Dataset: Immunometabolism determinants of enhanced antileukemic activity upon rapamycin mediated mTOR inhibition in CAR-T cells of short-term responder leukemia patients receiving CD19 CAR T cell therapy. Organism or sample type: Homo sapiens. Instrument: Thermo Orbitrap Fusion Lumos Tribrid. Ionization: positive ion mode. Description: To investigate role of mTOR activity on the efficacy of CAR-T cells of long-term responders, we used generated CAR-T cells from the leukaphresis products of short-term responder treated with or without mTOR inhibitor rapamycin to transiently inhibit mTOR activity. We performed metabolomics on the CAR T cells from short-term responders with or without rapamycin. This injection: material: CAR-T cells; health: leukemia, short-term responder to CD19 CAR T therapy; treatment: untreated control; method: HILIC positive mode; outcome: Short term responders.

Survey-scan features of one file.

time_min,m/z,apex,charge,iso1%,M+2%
15.32,196.1193,3.1e5,-,-,-
15.32,190.1087,3.1e5,-,-,-
15.32,91.0542,3.0e5,-,-,-
15.32,161.0821,2.7e5,-,-,-
15.32,165.0771,2.7e5,-,-,-
15.32,170.1288,2.7e5,-,-,-
15.32,193.1447,2.6e5,-,-,-
15.32,166.0975,2.4e5,-,-,-
15.32,197.1397,2.4e5,-,-,-
15.32,72.0444,2.4e5,-,-,-
15.32,208.1557,2.3e5,-,-,-
15.32,210.1350,2.3e5,-,-,-
15.32,204.1242,2.2e5,-,-,-
15.32,176.1183,2.1e5,-,-,-
15.32,120.0557,2.1e5,-,-,-
15.32,191.1292,2.1e5,-,-,-
15.32,184.1082,2.0e5,-,-,-
15.32,96.0682,2.0e5,-,-,-
15.32,157.1448,2.0e5,-,-,-
15.32,141.1022,2.0e5,-,-,-
15.32,137.1073,1.9e5,-,-,-
15.32,144.1495,1.9e5,-,-,-
15.32,137.1325,1.8e5,-,-,-
15.32,166.1339,1.7e5,-,-,-
15.32,139.0865,1.7e5,-,-,-
15.32,76.0757,1.7e5,-,-,-
15.32,222.1714,1.7e5,-,-,-
15.32,105.0699,1.6e5,-,-,-
15.32,193.1084,1.6e5,-,-,-
15.32,143.1179,1.5e5,-,-,-
15.32,178.1340,1.5e5,-,-,-
15.32,223.0637,1.4e5,-,-,-
15.32,90.0549,1.4e5,-,-,-
15.32,124.0986,1.4e5,-,-,-
15.32,206.1036,1.4e5,-,-,-
15.32,121.0637,1.3e5,-,-,-
15.32,218.1398,1.3e5,-,-,-
15.32,220.1194,1.2e5,-,-,-
15.32,222.1351,1.2e5,-,-,-
15.32,134.0712,1.2e5,-,-,-
15.32,182.1401,1.2e5,-,-,-
15.32,105.0658,1.2e5,-,-,-
15.32,213.1346,1.2e5,-,-,-
15.33,142.0975,1.3e6,1,5,-
15.33,138.1026,1.2e6,-,-,-
15.33,167.1291,1.2e6,1,9,-
15.33,169.1448,1.0e6,1,8,-
15.33,84.0556,8.3e5,-,-,-
15.33,194.1400,7.6e5,1,11,-
15.33,145.0972,7.2e5,-,-,-
15.33,156.1131,7.1e5,-,-,-
15.33,157.1084,6.6e5,-,-,-
15.33,169.1084,6.2e5,-,-,-
15.33,139.0978,5.9e5,-,-,-
15.33,192.1244,5.7e5,1,14,-
15.33,100.0869,5.0e5,-,-,-
15.33,84.0444,5.0e5,-,-,-
15.33,75.0553,4.6e5,-,-,-
15.33,142.1339,4.6e5,-,-,-
15.33,82.0651,4.5e5,-,-,-
15.33,171.1604,4.2e5,-,-,-
15.33,158.0924,4.2e5,-,-,-
15.33,173.1397,4.1e5,-,-,-
15.33,181.1448,4.0e5,-,-,-
15.33,143.0815,3.9e5,-,-,-
15.33,177.1135,3.8e5,-,-,-
15.33,180.1244,3.6e5,-,-,-
15.33,178.1088,3.4e5,-,-,-
15.33,206.1400,3.2e5,-,-,-
15.33,100.0757,3.2e5,-,-,-
15.33,141.1135,2.9e5,-,-,-
15.33,116.1182,2.7e5,-,-,-
15.33,185.1397,2.7e5,-,-,-
15.33,73.0760,2.6e5,-,-,-
15.33,158.1288,2.6e5,-,-,-
15.33,354.3367,2.6e5,-,-,-
15.33,94.0651,2.5e5,-,-,-
15.33,170.0924,2.5e5,-,-,-
15.33,131.1179,2.4e5,-,-,-
15.33,208.1192,2.2e5,-,-,-
15.33,148.0870,2.2e5,-,-,-
15.33,116.0818,2.0e5,-,-,-
15.33,160.1080,2.0e5,-,-,-
15.33,88.0887,2.0e5,-,-,-
15.33,195.1605,1.9e5,-,-,-
15.33,185.1033,1.9e5,-,-,-
15.33,116.0706,1.8e5,-,-,-
15.33,172.1081,1.7e5,-,-,-
15.33,146.0924,1.5e5,-,-,-
15.33,212.1506,1.5e5,-,-,-
15.33,198.1350,1.4e5,-,-,-
15.33,207.1240,1.4e5,-,-,-
15.33,210.1713,1.3e5,-,-,-
15.33,86.0730,1.3e5,-,-,-
15.33,189.1136,1.2e5,-,-,-
15.34,80.1310,4.4e5,-,-,-
15.34,116.9859,4.2e5,-,-,-
15.34,152.0818,2.4e5,-,-,-
15.34,182.0925,2.2e5,-,-,-
15.34,194.1036,1.8e5,-,-,-
15.34,139.1117,1.7e5,-,-,-
15.34,107.0855,1.5e5,-,-,-
15.34,233.1510,1.3e5,-,-,-
15.34,348.0703,1.3e5,-,-,-
15.34,235.1672,1.2e5,-,-,-
15.34,198.1713,1.2e5,-,-,-
15.34,176.0930,1.2e5,-,-,-
15.35,336.3263,1.8e5,-,-,-
15.36,98.9842,2.1e5,-,-,-
15.36,85.0782,1.3e5,-,-,-
15.37,184.0733,1.7e5,-,-,-
15.37,149.0233,1.4e5,-,-,-
15.37,214.9876,4.0e5,-,-,-
15.37,93.0214,2.5e5,-,-,-
